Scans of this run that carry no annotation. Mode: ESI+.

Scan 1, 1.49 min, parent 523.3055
> 40 %	523.3050
10–40 %	184.0731
≤ 10 %	185.0755	505.3477	521.6425

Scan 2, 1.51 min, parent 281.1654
> 40 %	149.0225	150.0258	151.0273
10–40 %	207.0903	281.1669
≤ 10 %	121.0281	205.0899	206.0892

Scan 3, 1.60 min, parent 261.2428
> 40 %	98.9747	158.9939
10–40 %	59.0657	99.9771	140.0050	141.0054	149.1328	159.0333	160.0028	201.0611	244.1279
≤ 10 %	107.0733	140.9577	200.9700

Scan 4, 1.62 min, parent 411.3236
> 40 %	59.0625	411.3193
10–40 %	293.1784	394.3335
≤ 10 %	133.0957	293.1939	351.2382	375.2898	393.3135

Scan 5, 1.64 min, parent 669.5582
> 40 %	669.5516
10–40 %	302.3033	593.4882	611.4972	652.2852
≤ 10 %	282.2773	283.2809	284.2992	390.3027	391.2214	391.2941	589.4182	589.4421	593.5281	595.2168	596.2133	596.2355	653.2905

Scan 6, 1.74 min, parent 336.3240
> 40 %	151.0951	319.2884	336.3199
10–40 %	89.0621
≤ 10 %	81.0736	83.0853	95.0846	109.1067	121.1052	133.0886	216.9503	265.1716	277.2014	277.2507	283.1501	295.1654	301.2858	319.2279

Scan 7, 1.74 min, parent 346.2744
> 40 %	98.9830	328.9984	329.1894	346.2776
10–40 %	59.0625	105.0711	131.0828	174.9948	250.9941	253.0010	279.2255	286.1553	328.2409	329.0144	329.0781	329.1670	329.2441
≤ 10 %	311.2692

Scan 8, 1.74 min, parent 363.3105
> 40 %	195.1236	251.0452	281.1814
10–40 %	89.0620	133.0851	151.0981	177.1116	303.0053	322.2744	346.2877
≤ 10 %	85.1020	107.0811	149.0217	149.0298	346.0921

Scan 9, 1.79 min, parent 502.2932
> 40 %	502.2989
10–40 %	339.2913	405.3581	459.2461
≤ 10 %	59.0617	88.1095	120.9674	164.0095	291.2289	359.2089	361.2681	379.2754	422.3639	422.3961	441.2378	443.2555	485.2603	485.3433

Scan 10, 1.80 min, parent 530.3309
> 40 %	122.0706	409.2966
10–40 %	123.0735	408.2924
≤ 10 %	126.0365

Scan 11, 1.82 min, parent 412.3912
> 40 %	59.0624	412.3936
≤ 10 %	185.1295	352.2183	395.1932	395.3321

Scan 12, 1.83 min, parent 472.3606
> 40 %	455.3389	472.3595
10–40 %	315.1790
≤ 10 %	88.1109	120.0890	121.0659	133.0882	165.0928	177.1094	261.2193	286.3354	305.2431	329.1927	349.2678	410.3527	412.2949	437.3342	455.2166

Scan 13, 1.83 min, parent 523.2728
> 40 %	184.0736	505.3508	523.2726
10–40 %	59.0625	104.1070	185.0757
≤ 10 %	86.0976	105.1098	340.2991	340.3415	394.3482	521.6880

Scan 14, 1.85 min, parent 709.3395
> 40 %	709.3370
≤ 10 %	59.0617	184.0741	284.3041	302.3013	303.3051	303.3145	429.2609	431.2333	568.3661	649.2422	649.2579	651.5153	666.3625	674.3655	707.0562

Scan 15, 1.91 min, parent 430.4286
> 40 %	430.4253
≤ 10 %	59.0631	88.1111	120.0793	166.0841	298.3441	301.1401	302.1461	311.2919	372.1999	384.3343	395.3468	412.3373	413.2398	413.3056

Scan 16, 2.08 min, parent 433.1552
> 40 %	433.1523
10–40 %	321.0251	377.0891
≤ 10 %	119.0837	147.1130	213.1587	215.1474	223.0493	244.9951	271.2079	279.1130	318.2024	326.7070	335.1819	351.2507	397.3098	415.3212	416.2117

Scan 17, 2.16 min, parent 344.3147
> 40 %	327.0792	344.3170
10–40 %	106.0881	283.2606
≤ 10 %	88.0769	88.1114	98.9843	174.9916	215.0247	250.9967	251.0507	303.1521	326.3040	327.0118	327.1971	327.2305	327.2595	327.2841

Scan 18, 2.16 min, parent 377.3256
> 40 %	195.1227	256.9666	377.3210
10–40 %	89.0605	98.9765	133.0897	147.0245	217.0528	261.0423	295.1980	317.0225	321.0360
≤ 10 %	151.1003	175.0262	214.9593	235.0579	239.0455	316.9868

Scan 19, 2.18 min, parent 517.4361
> 40 %	517.4413
10–40 %	59.0634	396.2879	479.3066
≤ 10 %	87.0534	103.0847	122.0734	420.3872	434.2520	457.1010	457.2308	457.2755	457.3365	481.3253	482.3694	515.6868

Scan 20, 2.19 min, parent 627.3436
> 40 %	627.3416
10–40 %	97.0762	219.1770	610.2765
≤ 10 %	133.0835	139.1229	301.1425	341.7654	531.2872	567.1604	610.3655	621.7616

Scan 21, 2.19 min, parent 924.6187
> 40 %	377.3265	394.3535	924.6185
10–40 %	195.1224
≤ 10 %	394.3093	531.2626

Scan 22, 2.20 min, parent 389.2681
> 40 %	149.0222	389.2716
10–40 %	167.0304	279.1585
≤ 10 %	69.0719	69.0807	111.0912	326.2788	344.3206	372.2795	372.3278

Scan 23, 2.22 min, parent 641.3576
> 40 %	641.3585
10–40 %	111.0930
≤ 10 %	59.0616	59.0692	301.1524	363.2268	537.1263	565.5002	581.2280	581.2679	581.2985	583.5001	583.5466	623.5004	623.5255	623.5663	624.2675	624.3596

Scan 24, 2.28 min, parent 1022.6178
> 40 %	492.3453	1022.6167

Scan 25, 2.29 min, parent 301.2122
> 40 %	301.2106
10–40 %	271.2832	283.2796
≤ 10 %	255.2842

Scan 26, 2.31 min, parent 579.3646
> 40 %	301.1399
10–40 %	301.2107	579.3633
≤ 10 %	300.2886	301.2914

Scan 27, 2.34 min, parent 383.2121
> 40 %	301.1389
10–40 %	119.0856	301.2126	365.3232
≤ 10 %	81.0748	83.0482	104.9930	109.0999	157.0968	323.2296	324.3260

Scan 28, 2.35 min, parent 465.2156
> 40 %	235.1492	331.1472	345.2104
10–40 %	237.1635	405.2334
≤ 10 %	59.0611	119.0841	220.1157	220.1266	223.1441	225.0627	281.1090	288.1187	346.2197	347.2981	405.1652	405.2525	447.3596

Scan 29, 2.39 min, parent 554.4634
> 40 %	554.4594
10–40 %	229.2162	287.2589	537.4343
≤ 10 %	89.0630	131.1089	141.1602	177.1140	300.2829	321.0374	327.1981	371.0967	377.0915	433.1564	453.1920	519.1567	537.1730	548.7202

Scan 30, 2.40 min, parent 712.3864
> 40 %	712.3828
≤ 10 %	59.0618	89.0606	133.0867	177.1097	184.0743	265.1713	287.1469	353.2117	434.3499	654.2997	654.3346	695.2810	695.3450	703.4918	703.9878	710.2504

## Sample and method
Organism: Homo sapiens
Material: cultured hepatoma cells
Genotype: GCKR wild-type overexpression
Medium: delipidated serum DMEM
Strain: HuH-7 Lok
Time: 24 h
Method: positive mode QTOF lipidomics
Treatment: oleic acid 200 uM
Title: Metabolomics Workbench ST000678 - GNPS - Functional genomics study on Non Alcoholic fatty liver disease (NAFLD)
